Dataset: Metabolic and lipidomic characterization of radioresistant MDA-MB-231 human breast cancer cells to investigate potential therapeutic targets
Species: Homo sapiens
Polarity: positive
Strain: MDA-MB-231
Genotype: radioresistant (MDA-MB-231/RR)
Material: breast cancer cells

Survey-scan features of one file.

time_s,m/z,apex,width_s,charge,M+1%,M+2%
72,783.8,1.8e4,3,-,-,-
72,796.4,2.6e4,1,-,-,-
72,985.2,2.4e4,7,1,84,-
72,522.7,1.9e4,3,-,-,-
72,1035.3,1.8e4,1,-,-,-
72,832.5,1.8e4,3,-,-,-
72,485.0,1.7e4,10,-,-,-
72,1035.5,1.7e4,7,-,-,-
72,835.8,1.7e4,6,1,77,-
72,734.2,1.7e4,1,-,-,-
72,826.0,1.7e4,3,-,-,-
72,607.2,1.7e4,7,-,-,-
72,820.2,3.4e4,10,-,-,-
72,595.2,2.9e4,5,-,-,-
72,734.5,2.8e4,5,-,-,-
72,592.6,2.5e4,4,-,-,-
72,504.6,2.3e4,5,-,-,-
72,833.2,2.2e4,1,-,-,-
72,808.7,2.2e4,1,-,-,-
72,833.6,2.1e4,8,-,-,-
72,1035.9,2.0e4,3,1,94,-
72,835.2,1.9e4,3,-,-,-
72,798.2,1.9e4,6,-,-,-
72,834.9,1.9e4,9,-,-,-
72,748.5,1.8e4,5,-,-,-
72,641.1,1.8e4,7,-,-,-
72,766.3,1.7e4,7,-,-,-
72,633.2,1.6e4,10,-,-,-
72,730.5,1.6e4,1,-,-,-
73,563.1,3.2e4,3,-,-,-
73,609.0,3.0e4,6,-,-,-
73,734.6,2.6e4,5,-,-,-
73,1008.8,2.1e4,1,-,-,-
73,815.6,2.1e4,1,-,-,-
73,797.8,1.8e4,7,-,-,-
73,768.5,1.8e4,8,-,-,-
73,625.2,1.8e4,3,-,-,-
73,718.4,1.7e4,6,1,62,-
73,522.0,1.6e4,3,-,-,-
73,782.7,2.5e4,4,-,-,-
73,815.2,2.2e4,8,-,-,-
73,721.4,1.9e4,4,-,-,-
73,833.0,2.1e4,6,-,-,-
73,800.0,2.5e4,1,-,-,-
73,706.5,1.9e4,4,-,-,-
73,596.2,1.7e4,4,-,-,-
73,613.0,2.0e4,11,-,-,-
73,562.6,1.8e4,2,-,-,-
73,720.4,3.4e4,7,-,-,-
73,462.0,2.0e4,5,-,-,-
73,593.5,1.9e4,9,-,-,-
73,815.3,1.8e4,3,-,-,-
73,580.8,1.6e4,4,1,48,-
74,720.6,3.0e4,2,-,-,-
74,748.6,1.7e4,5,-,-,-
74,809.6,1.7e4,4,-,-,-
74,758.0,2.4e4,2,-,-,-
74,821.0,2.3e4,3,1,65,-
74,625.0,2.1e4,5,-,-,-
74,610.8,3.3e4,3,-,-,-
74,746.5,2.3e4,4,-,-,-
74,744.5,1.7e4,3,-,-,-
74,782.5,3.3e4,10,-,-,-
74,785.4,3.2e4,6,-,-,-
74,508.6,3.2e4,4,-,-,-
74,814.5,1.9e4,7,-,-,-
74,480.6,1.9e4,4,-,-,-
74,733.7,1.8e4,1,-,-,-
74,750.1,1.8e4,2,-,-,-
74,633.9,1.7e4,2,-,-,-
75,585.1,3.2e4,11,-,-,-
75,609.0,2.9e4,2,-,-,-
75,680.0,2.0e4,5,-,-,-
75,774.2,1.9e4,2,-,-,-
75,810.4,1.8e4,5,-,-,-
75,784.5,3.1e4,7,-,-,-
75,897.0,1.6e4,6,-,-,-
75,762.7,2.0e4,3,-,-,-
75,626.9,1.8e4,7,1,60,-
75,758.7,3.4e4,6,-,-,-
75,611.9,2.3e4,8,1,61,-
75,896.1,2.0e4,4,1,79,-
75,461.9,1.9e4,4,-,-,-
75,721.4,1.8e4,3,1,51,-
75,718.3,1.8e4,3,-,-,-
75,575.6,1.7e4,1,-,-,-
75,1036.3,1.6e4,4,1,98,-
75,532.2,2.9e4,3,-,-,-
75,610.4,2.6e4,4,-,-,-
75,625.1,2.6e4,1,-,-,-
75,592.9,2.5e4,8,-,-,-
75,790.3,2.3e4,3,1,75,-
75,584.8,2.0e4,1,-,-,-
75,624.5,1.7e4,6,-,-,-
75,533.2,1.7e4,7,-,-,-
75,704.5,1.6e4,2,1,70,-
75,480.7,2.2e4,5,-,-,-
75,609.6,2.2e4,1,-,-,-
75,577.6,2.0e4,4,-,-,-
75,522.3,2.0e4,6,-,-,-
